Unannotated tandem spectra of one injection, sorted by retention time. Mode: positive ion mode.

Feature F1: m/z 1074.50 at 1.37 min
216.9227,42
226.9520,36
782.4405,54
790.4760,49
792.4693,52
794.4548,47
796.4537,39
798.4808,46
800.5023,79
802.4958,64
804.4978,65
806.4785,46
810.5237,69
812.5306,59
814.5033,43
818.4908,37
1051.4438,37
1052.4144,86
1054.4022,78
1056.3890,89
1058.3956,75
1060.3970,85
1062.4259,65
1064.4156,100
1066.4128,88
1068.4202,68
1070.4242,84
1072.4414,87

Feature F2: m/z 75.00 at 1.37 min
53.0011,8
56.0469,4
57.0571,2
58.0654,9
59.0599,100
60.0576,4
60.0677,2
61.0391,13
64.0155,13
69.0339,8
72.0801,10

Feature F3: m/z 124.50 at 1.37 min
52.9985,3
56.0481,8
58.0645,100
59.0714,36
60.0797,29
64.0145,10
70.0645,10
71.0703,3
72.0797,4
74.0936,4
80.9462,85
81.0537,4
82.9429,29
83.0201,4
84.0209,2
84.0433,19
84.0785,8
90.9753,15
96.0770,45
97.0799,2
102.0538,2
104.1049,50
105.1086,4
116.0643,2
118.0848,92
119.0863,9

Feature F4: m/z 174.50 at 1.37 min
59.0598,5
60.0553,7
70.0639,57
80.9472,100
82.9447,39
83.0583,5
84.0797,4
90.9765,31
95.0600,5
96.9212,5
110.0717,16
116.0711,18
118.0850,4
120.0038,4
129.1030,7
130.0937,11
138.0556,5
138.9060,9
140.0677,7
140.9040,6
151.0486,10
152.0337,6
152.0801,4
156.0432,15
156.0749,5
158.0940,4
169.0606,4
171.1020,4

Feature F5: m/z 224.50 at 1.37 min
80.9471,100
82.9443,38
90.9763,36
96.9217,16
98.9189,7
104.9920,6
120.0027,4
134.0190,4
138.9066,5
140.0687,7
140.9039,2
148.9346,3
150.0139,3
158.9646,8
164.0307,5
164.9214,3
177.0604,4
191.0401,21
201.0744,4
202.0627,3
203.0514,94
204.0560,28
205.0564,7
214.0064,2
218.0885,4
219.0281,7
219.0856,7

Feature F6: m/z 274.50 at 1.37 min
80.9466,100
82.9442,40
90.9759,15
96.9211,15
98.9175,6
104.1065,6
104.9915,12
135.0032,5
138.9055,11
140.0671,8
140.9026,8
149.0230,5
150.0143,5
158.9637,5
165.0146,9
191.0401,8
196.8659,7
198.8625,7
203.0526,52
204.0554,9
206.8940,15
208.8927,10
216.9234,17
218.9196,7
221.0183,39
222.8710,5
225.0351,9
226.9510,5

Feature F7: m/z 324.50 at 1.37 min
80.9469,100
82.9441,44
90.9759,26
96.9213,23
98.9185,9
134.0184,10
138.9081,8
140.0686,64
140.9038,14
150.0143,8
158.9654,10
191.0414,44
196.8662,18
198.8625,20
200.8591,8
203.0530,83
204.0572,11
206.8948,34
208.8917,23
216.9232,60
218.9204,22
221.0190,21
226.9539,8
232.8989,8
254.8256,11
256.8213,12
280.0944,34
301.1434,15

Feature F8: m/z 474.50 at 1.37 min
80.9465,30
90.9761,16
96.9207,16
158.9624,15
191.0399,41
196.8642,30
198.8613,28
206.8932,42
208.8898,29
216.9216,100
218.9193,38
222.8683,14
226.9498,30
232.8950,20
254.8224,34
256.8194,49
258.8165,22
264.8508,18
266.8486,22
280.0912,10
314.7780,12
372.7368,11
382.7641,15
384.7651,11
390.7982,10
392.7941,14
402.8208,10
467.0999,14

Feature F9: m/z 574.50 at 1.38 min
80.9465,18
191.0391,38
196.8634,27
198.8601,25
206.8921,47
208.8896,31
216.9209,100
218.9176,35
226.9497,35
232.8952,20
254.8215,39
256.8186,51
258.8152,26
264.8503,29
266.8471,27
372.7366,17
380.7666,17
382.7638,31
384.7625,19
390.7964,23
392.7928,29
394.7916,15
400.8261,16
402.8244,16
440.7213,20
442.7191,19
450.7526,17
460.7782,15

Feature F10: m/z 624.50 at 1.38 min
191.0391,45
196.8638,24
198.8607,23
203.0508,26
206.8924,38
208.8897,29
216.9214,100
218.9192,35
226.9499,46
232.8963,29
254.8223,52
256.8189,69
258.8162,33
264.8503,33
266.8475,31
372.7349,33
374.7339,24
380.7686,25
382.7653,38
384.7617,25
390.7971,27
392.7935,35
430.6945,26
440.7237,27
498.6819,26
500.6771,26
508.7079,28
510.7094,24

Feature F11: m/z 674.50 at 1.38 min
191.0412,40
203.0521,34
206.8949,31
216.9226,100
218.9202,29
226.9518,42
232.8970,22
254.8239,35
256.8214,39
258.8189,18
264.8525,21
266.8497,18
372.7391,18
380.7687,18
382.7666,21
390.7957,19
392.7944,23
400.8266,21
402.8249,20
430.6974,24
432.6929,23
440.7259,22
488.6546,18
490.6506,20
498.6801,20
558.6385,21
566.6724,22
568.6661,20

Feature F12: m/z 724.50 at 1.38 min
191.0415,34
203.0533,23
206.8939,22
216.9231,100
218.9203,31
226.9527,47
232.8965,26
254.8245,21
256.8210,25
264.8539,19
266.8504,18
382.7669,27
390.8008,21
392.7973,25
402.8231,19
498.6846,18
508.7133,18
566.6702,19
576.6996,24
578.6956,20
586.7282,21
702.6389,30
704.6443,32
712.6713,20
714.6706,23
716.6522,20
720.6728,20
722.7041,19

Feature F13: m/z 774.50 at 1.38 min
191.0390,44
203.0506,42
216.9213,100
218.9193,37
226.9504,54
254.8218,30
256.8186,32
382.7645,32
392.7961,40
430.6935,36
432.6929,34
488.6524,35
508.7131,29
546.6109,33
548.6100,39
606.5643,30
636.6542,29
664.5276,37
752.5723,41
754.5657,45
756.5558,30
758.5785,34
760.6038,54
762.6039,48
764.5961,37
768.6023,46
770.6315,44
772.6312,40

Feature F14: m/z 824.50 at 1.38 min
191.0391,32
203.0517,32
216.9210,100
226.9497,55
382.7657,39
500.6786,33
508.7108,34
566.6691,31
634.6545,32
686.5718,32
694.6072,38
742.5367,32
750.5722,35
752.5634,34
780.4391,33
782.4349,50
784.4369,35
800.4937,48
802.4985,73
804.4975,50
806.4861,64
808.5238,74
810.5256,70
812.5265,71
814.5156,58
818.5592,52
820.5552,65
822.5509,59

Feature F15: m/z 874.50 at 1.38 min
191.0380,46
216.9205,100
226.9492,77
684.5776,39
752.5644,45
760.6033,39
780.4404,49
782.4368,64
784.4454,41
788.4647,39
790.4662,54
792.4652,64
794.4544,54
796.4406,52
798.4960,72
800.4963,92
802.4977,79
804.4857,55
806.4836,57
808.5212,61
810.5197,74
812.5197,69
814.5081,55
820.5630,46
822.5419,42
824.5234,40
828.5444,39
830.5847,41

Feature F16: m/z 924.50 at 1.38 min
216.9233,94
226.9509,58
780.4446,58
782.4449,69
784.4418,58
786.4452,50
788.4651,57
790.4742,82
792.4747,91
794.4645,88
796.4461,76
798.4272,56
800.5056,96
802.4971,86
804.4905,73
806.4925,78
808.5286,94
810.5316,80
812.5254,100
900.5677,46
902.5463,64
904.5458,61
906.5760,83
908.5963,59
910.5654,71
912.5585,63
914.5654,46
916.5768,67

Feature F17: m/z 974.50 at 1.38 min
191.0391,41
216.9208,73
226.9509,50
778.4493,47
780.4451,83
782.4419,91
784.4404,84
786.4429,59
788.4623,60
790.4686,84
792.4698,84
794.4619,71
796.4474,73
798.4623,82
800.4999,54
802.4885,57
804.4803,58
806.4741,41
816.4990,49
824.5424,43
952.5137,61
954.5146,82
956.5361,100
958.5192,51
960.4979,49
966.5609,63
968.5580,43
970.5167,50

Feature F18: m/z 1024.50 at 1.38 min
216.9211,56
778.4446,45
780.4378,81
782.4470,79
784.4311,56
786.4344,52
788.4619,54
790.4729,53
792.4690,51
794.4691,55
796.4528,56
798.4526,80
802.4892,51
808.5016,65
810.5272,43
1002.4651,73
1004.4606,96
1005.4799,46
1006.4548,98
1008.4402,100
1010.4635,55
1012.4687,100
1013.4299,45
1014.4991,62
1016.4901,88
1018.4951,76
1020.4833,63
1022.4821,88

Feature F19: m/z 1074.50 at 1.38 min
780.4399,47
782.4401,42
784.4295,40
788.4603,37
790.4712,56
792.4543,48
794.4538,44
796.4423,36
800.4908,80
802.4941,53
804.4820,47
806.4591,53
810.5226,49
812.5121,52
814.5068,36
1052.3813,90
1054.3885,97
1056.3917,70
1058.4080,60
1060.4087,63
1061.4663,43
1062.4099,100
1064.4153,90
1065.4482,44
1066.4232,100
1068.4059,65
1070.4226,67
1072.4351,92

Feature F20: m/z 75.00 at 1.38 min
53.0023,3
53.0188,2
56.0482,2
58.0632,9
59.0582,100
60.0592,10
60.0788,6
61.0373,16
64.0136,2
70.0631,4
72.0773,2

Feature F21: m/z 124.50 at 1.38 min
56.0493,5
58.0644,99
59.0715,45
60.0795,41
61.0824,2
64.0144,7
70.0653,5
80.9462,62
82.9434,22
83.0207,6
84.0432,12
84.0796,6
85.0373,2
90.9753,11
96.0768,24
104.1049,58
105.1084,8
118.0852,100
119.0874,11

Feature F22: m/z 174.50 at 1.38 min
59.0613,5
60.0560,6
70.0658,47
80.9480,100
82.9452,44
84.0813,6
85.0292,5
90.9768,28
93.0458,5
95.0610,7
96.9221,6
110.0718,13
112.0539,4
116.0718,12
118.0873,39
120.0052,4
130.0966,6
134.0194,5
138.0522,4
138.9081,11
140.0694,7
140.9043,5
145.0502,4
151.0500,7
152.0346,4
156.0432,16
156.0802,4
171.1009,4

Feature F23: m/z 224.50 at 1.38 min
80.9464,93
82.9436,40
90.9752,39
96.9208,18
98.9168,8
104.9902,7
116.9914,3
120.0023,7
134.0173,5
138.9056,5
140.0673,6
140.9005,4
148.9356,3
150.0133,5
158.9631,11
164.0272,6
164.9191,3
177.0597,3
191.0392,25
191.0739,3
201.0750,3
202.0658,3
203.0513,100
204.0560,33
205.0589,9
205.1584,3
219.0281,6
219.0849,3

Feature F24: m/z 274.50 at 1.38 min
80.9472,100
82.9442,35
90.9763,13
96.9217,12
98.9180,4
104.1069,4
104.9918,8
134.0179,3
135.0024,3
138.9068,5
140.0676,13
140.9030,7
149.0231,5
158.9628,5
164.0292,5
165.0130,6
191.0406,8
196.8646,6
198.8618,7
203.0521,48
204.0555,8
206.8943,11
208.8906,9
214.0044,3
216.9224,14
218.9195,7
221.0178,13
225.0340,7

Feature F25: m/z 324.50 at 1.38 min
80.9461,100
82.9432,33
90.9754,18
96.9205,18
98.9175,6
134.0162,10
138.9045,14
140.0663,31
140.9013,9
150.0123,7
158.9625,6
164.0281,7
191.0394,35
196.8637,16
198.8607,16
200.8559,6
203.0515,82
204.0559,10
206.8925,30
208.8900,20
216.9215,49
218.9179,21
221.0169,7
226.9511,7
232.8949,6
256.8206,12
280.0912,12
301.1410,13

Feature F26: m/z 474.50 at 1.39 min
80.9469,33
82.9446,17
90.9760,12
96.9209,16
138.9056,11
158.9642,14
191.0401,42
196.8650,26
198.8616,38
203.0522,10
206.8930,46
208.8908,35
216.9227,100
218.9203,40
222.8694,13
226.9519,27
232.8975,16
234.8928,10
254.8236,34
256.8196,52
258.8171,23
264.8525,20
266.8505,22
314.7791,10
372.7372,10
382.7647,14
392.7932,10
467.1016,17

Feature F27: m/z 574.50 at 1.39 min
80.9461,18
191.0409,42
196.8646,27
198.8618,25
206.8943,51
208.8911,36
216.9229,100
218.9207,35
226.9507,30
232.8961,17
254.8237,40
256.8211,56
258.8187,30
264.8528,29
266.8501,27
372.7371,16
374.7353,16
380.7726,18
382.7679,31
384.7647,22
390.8000,20
392.7976,29
394.7933,17
438.7292,16
440.7263,20
442.7243,16
450.7536,18
460.7809,16

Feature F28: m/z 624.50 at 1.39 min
191.0394,57
198.8615,35
206.8930,52
208.8900,31
216.9216,100
218.9190,39
226.9513,51
232.8963,29
254.8223,66
256.8195,94
258.8170,44
264.8514,37
266.8482,35
372.7370,35
374.7342,29
380.7706,36
382.7654,44
384.7642,31
390.8008,28
392.7947,41
430.6960,31
432.6914,29
440.7249,33
490.6534,31
498.6837,31
500.6808,30
508.7108,35
510.7071,30

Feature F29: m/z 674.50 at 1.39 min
191.0407,53
203.0518,30
206.8938,34
208.8916,20
216.9228,100
218.9205,36
226.9523,42
232.8961,26
254.8235,32
256.8210,48
258.8175,26
264.8537,23
266.8506,22
372.7383,29
380.7722,21
382.7662,29
384.7641,21
390.7984,25
392.7963,24
400.8275,23
402.8248,25
430.6953,28
432.6935,27
440.7253,20
490.6541,25
498.6858,23
500.6841,22
558.6390,20

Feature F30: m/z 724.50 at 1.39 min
191.0395,44
203.0512,45
206.8933,24
216.9228,100
218.9194,36
219.0264,20
226.9511,49
232.8956,28
254.8231,27
256.8194,30
264.8527,21
380.7674,20
382.7660,29
390.7980,23
392.7947,28
400.8291,20
402.8241,20
508.7092,21
518.7415,23
576.6976,31
578.6948,23
586.7253,27
702.6456,30
704.6409,33
710.6397,28
712.6721,25
714.6707,29
720.6725,22

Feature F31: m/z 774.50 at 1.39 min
191.0388,42
203.0507,34
216.9220,100
218.9194,31
226.9507,57
232.8965,30
256.8194,33
372.7378,29
382.7660,31
392.7951,39
430.6953,34
488.6561,33
490.6525,31
498.6836,30
548.6135,34
636.6533,31
664.5200,35
666.5244,32
750.5672,29
752.5752,41
754.5671,39
758.5860,38
760.6042,39
762.6028,55
764.5950,39
766.5655,29
770.6325,44
772.6289,51

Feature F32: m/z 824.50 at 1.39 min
191.0397,44
203.0522,71
216.9218,100
226.9509,63
498.6813,38
566.6664,40
568.6667,36
626.6265,35
634.6558,42
636.6527,35
684.5801,38
692.6226,36
762.6006,39
780.4472,55
782.4419,54
784.4423,41
800.4999,44
802.4980,68
804.4853,69
806.4848,69
808.5378,51
810.5347,80
812.5309,77
814.5134,53
816.4937,53
818.5621,72
820.5587,70
822.5614,65

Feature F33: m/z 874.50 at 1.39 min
191.0391,61
203.0524,38
216.9223,100
226.9512,67
692.6152,41
760.6055,44
780.4442,55
782.4408,59
788.4617,44
790.4762,55
792.4719,55
794.4608,44
796.4592,50
798.4883,69
800.5075,76
802.4940,73
804.4850,52
806.4741,48
808.5252,50
810.5262,67
812.5284,67
814.5096,53
816.4938,57
818.5604,42
820.5502,38
822.5619,44
854.5776,40
856.5620,39

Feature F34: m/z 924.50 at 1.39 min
191.0414,48
216.9232,84
226.9521,55
780.4478,48
782.4417,68
784.4396,58
786.4416,57
788.4685,60
790.4707,73
792.4721,83
794.4635,67
796.4263,55
798.4785,89
800.5063,100
802.4993,91
804.4937,81
806.4858,64
808.5120,89
810.5289,89
812.5210,80
814.5079,68
900.5728,42
902.5634,47
906.5958,75
908.5975,67
910.5692,61
912.5861,62
914.5394,54

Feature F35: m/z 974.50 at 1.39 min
191.0395,43
203.0520,46
216.9222,77
226.9505,49
780.4442,74
782.4440,100
784.4403,85
786.4357,51
788.4639,56
790.4627,81
792.4648,94
794.4667,58
796.4330,82
798.4313,45
800.4995,59
802.4983,44
806.4588,55
816.4968,43
820.5639,42
826.5234,46
952.5025,77
954.5349,90
956.5240,89
958.5209,84
960.5203,60
964.5318,75
966.5252,91
968.5250,54

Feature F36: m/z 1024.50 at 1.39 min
203.0531,50
216.9225,44
780.4592,60
782.4419,64
784.4427,67
786.4402,42
788.4694,46
790.4772,49
792.4703,54
794.4624,48
796.4449,47
798.4844,40
806.4665,45
808.4954,61
810.5294,50
812.5264,45
1002.4528,84
1004.4734,74
1006.4712,61
1008.4527,60
1010.4683,90
1012.4703,80
1014.4863,100
1016.5072,65
1018.4738,75
1020.4699,48
1022.4955,73
1024.5121,74

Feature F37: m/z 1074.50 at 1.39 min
216.9213,39
780.4334,46
782.4431,55
790.4734,43
798.4666,60
800.4986,56
802.4888,70
804.4844,53
806.4783,39
808.4525,38
810.5238,50
812.5292,49
814.4874,45
816.4865,42
818.5349,41
1051.4857,41
1052.3977,69
1054.3876,96
1056.3899,100
1058.4023,61
1060.4022,86
1062.4265,80
1064.4226,88
1066.4073,76
1068.4086,70
1070.4338,78
1071.4236,43
1072.4452,88

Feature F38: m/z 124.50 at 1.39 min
56.0485,6
58.0638,96
59.0708,49
60.0794,40
64.0148,5
70.0641,4
72.0793,2
80.9458,44
82.9434,14
83.0193,3
84.0422,11
84.0795,5
90.9745,8
96.0767,18
104.1050,45
105.1076,6
118.0854,100
119.0876,18

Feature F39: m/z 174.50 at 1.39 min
58.0661,4
59.0699,9
60.0553,4
70.0654,40
80.9480,100
82.9450,42
84.0799,6
85.0288,6
90.9766,27
95.0588,3
96.9215,6
110.0714,13
116.0708,11
118.0868,71
119.0901,5
120.0029,3
130.0980,6
134.0180,5
138.9061,10
140.0672,5
140.9033,6
151.0468,10
152.0326,6
156.0432,11
156.0758,5
157.0839,4
163.0592,4
170.0932,3

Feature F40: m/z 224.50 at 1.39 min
80.9474,95
82.9445,33
90.9764,35
96.9219,15
98.9189,5
104.9916,6
120.0030,4
134.0190,4
138.9061,3
140.0669,8
140.9034,4
148.9367,3
150.0138,3
158.9652,9
164.0299,5
164.9206,2
169.9871,2
177.0599,4
191.0409,24
192.0396,2
202.0696,3
203.0522,100
204.0571,34
205.0576,9
205.1618,3
214.0057,3
216.9267,2
219.0290,6

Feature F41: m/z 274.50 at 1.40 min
80.9458,100
82.9433,27
90.9753,13
96.9203,10
98.9173,4
104.9905,8
135.0011,5
138.9047,6
140.0667,13
140.9011,6
149.0224,5
150.0117,4
158.9627,4
164.0275,4
165.0115,8
191.0395,8
196.8632,5
198.8611,6
203.0512,50
204.0547,10
206.8923,13
208.8904,9
214.0057,3
216.9218,14
218.9179,6
221.0174,9
225.0341,9
226.9488,4

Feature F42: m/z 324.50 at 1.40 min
80.9459,100
82.9431,37
90.9750,20
96.9202,17
98.9170,7
134.0173,11
138.9060,9
140.0666,29
140.9031,11
150.0119,7
158.9630,11
164.0280,9
191.0394,37
191.0743,6
196.8639,16
198.8621,16
203.0518,93
204.0560,10
206.8932,31
208.8909,20
216.9217,50
218.9197,23
226.9512,7
232.8980,7
254.8249,9
256.8203,12
280.0922,9
301.1399,15

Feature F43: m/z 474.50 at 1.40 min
80.9461,28
82.9432,13
90.9751,10
96.9197,13
158.9624,15
164.0280,11
191.0400,43
196.8638,25
198.8605,25
203.0509,11
206.8926,40
208.8902,31
216.9218,100
218.9186,36
222.8683,12
224.8637,10
226.9502,32
232.8955,19
254.8226,27
256.8195,48
258.8158,22
264.8504,16
266.8488,21
306.9608,10
314.7783,14
382.7655,11
392.7940,12
467.1012,16

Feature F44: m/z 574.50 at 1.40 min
80.9466,16
191.0399,41
196.8642,22
198.8614,24
203.0530,16
206.8932,42
208.8907,26
216.9226,100
218.9205,30
226.9515,31
232.8970,16
254.8232,41
256.8201,52
258.8175,25
264.8519,25
266.8495,26
372.7378,14
374.7336,15
380.7706,15
382.7664,23
384.7643,15
390.7985,18
392.7958,23
400.8266,13
440.7244,17
442.7224,16
450.7533,17
460.7827,14

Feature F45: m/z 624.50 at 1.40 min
191.0400,49
198.8619,31
206.8927,40
208.8901,30
216.9221,100
218.9198,32
226.9501,45
232.8970,30
254.8245,52
256.8204,79
258.8172,41
264.8512,30
266.8494,32
372.7368,30
374.7340,26
380.7686,26
382.7666,38
384.7660,26
390.7977,23
392.7941,34
430.6952,23
432.6933,26
440.7220,25
490.6516,25
498.6822,25
500.6786,22
508.7110,27
518.7393,22

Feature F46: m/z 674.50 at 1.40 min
191.0407,60
203.0533,50
206.8927,33
208.8909,22
216.9232,100
218.9197,32
226.9521,47
232.8963,24
254.8229,41
256.8211,53
258.8188,24
264.8517,19
266.8503,21
372.7397,24
374.7373,21
382.7699,27
390.7977,25
392.7978,24
400.8291,23
402.8252,21
430.6981,22
432.6919,27
488.6525,21
490.6539,23
500.6831,20
556.6415,20
558.6395,21
566.6701,21

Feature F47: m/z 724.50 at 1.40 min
191.0397,43
203.0518,52
206.8942,21
216.9220,100
218.9194,37
219.0265,20
226.9505,47
232.8966,27
254.8220,20
256.8199,26
382.7676,25
390.7981,21
392.7963,27
400.8272,18
402.8212,19
508.7115,20
576.7011,25
578.6960,22
584.7283,21
586.7277,21
636.6522,19
702.6367,29
704.6347,30
706.6321,20
710.6315,21
712.6738,29
714.6752,23
722.6907,25

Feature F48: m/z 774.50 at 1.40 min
191.0396,51
203.0524,69
216.9225,100
218.9188,34
226.9512,64
256.8188,35
392.7937,40
430.6952,43
432.6926,35
440.7251,32
488.6529,34
490.6507,38
548.6077,37
606.5674,37
644.6834,34
664.5328,43
666.5249,37
750.5722,33
752.5701,49
754.5684,38
758.5941,35
760.6065,52
762.6047,47
764.5977,42
766.5830,39
768.6216,36
770.6368,60
772.6251,52

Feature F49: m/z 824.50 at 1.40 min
191.0412,46
203.0538,46
216.9233,100
226.9523,55
382.7685,37
392.7963,34
508.7139,32
568.6719,33
624.6285,34
626.6243,34
634.6608,32
752.5757,34
778.4518,33
780.4497,40
782.4420,51
784.4424,37
800.5056,48
802.5016,69
804.4940,57
806.4763,60
808.5369,47
810.5291,81
812.5333,73
814.5189,66
816.5423,44
818.5659,63
820.5635,85
822.5595,62

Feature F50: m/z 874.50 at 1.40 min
191.0414,56
216.9238,100
226.9524,63
760.6168,43
780.4488,61
782.4481,70
784.4402,62
788.4643,45
790.4739,54
792.4753,52
794.4698,50
796.4579,52
798.5044,42
800.5094,79
802.5005,81
804.4877,55
806.4804,73
808.5214,82
810.5303,68
812.5319,67
814.5240,52
820.5605,77
822.5516,45
828.5906,41
830.5823,44
854.5817,46
856.5894,51
867.5600,43

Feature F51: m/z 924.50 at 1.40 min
191.0412,48
216.9231,90
226.9518,57
780.4467,53
782.4449,71
784.4438,75
786.4440,49
788.4691,60
790.4740,82
792.4706,100
794.4630,73
796.4393,88
798.4985,93
800.5047,93
802.4985,81
804.4910,93
806.4807,78
808.5338,73
810.5302,84
812.5320,74
814.5153,56
902.5685,50
904.5693,56
906.5657,96
910.5936,88
912.5635,47
914.5767,53
916.5859,62

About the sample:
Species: Homo sapiens
Instrument: TripleTOF 5600+
Method: SWATH positive mode
Material: serum
Clinical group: NASH with hepatocellular carcinoma
Project: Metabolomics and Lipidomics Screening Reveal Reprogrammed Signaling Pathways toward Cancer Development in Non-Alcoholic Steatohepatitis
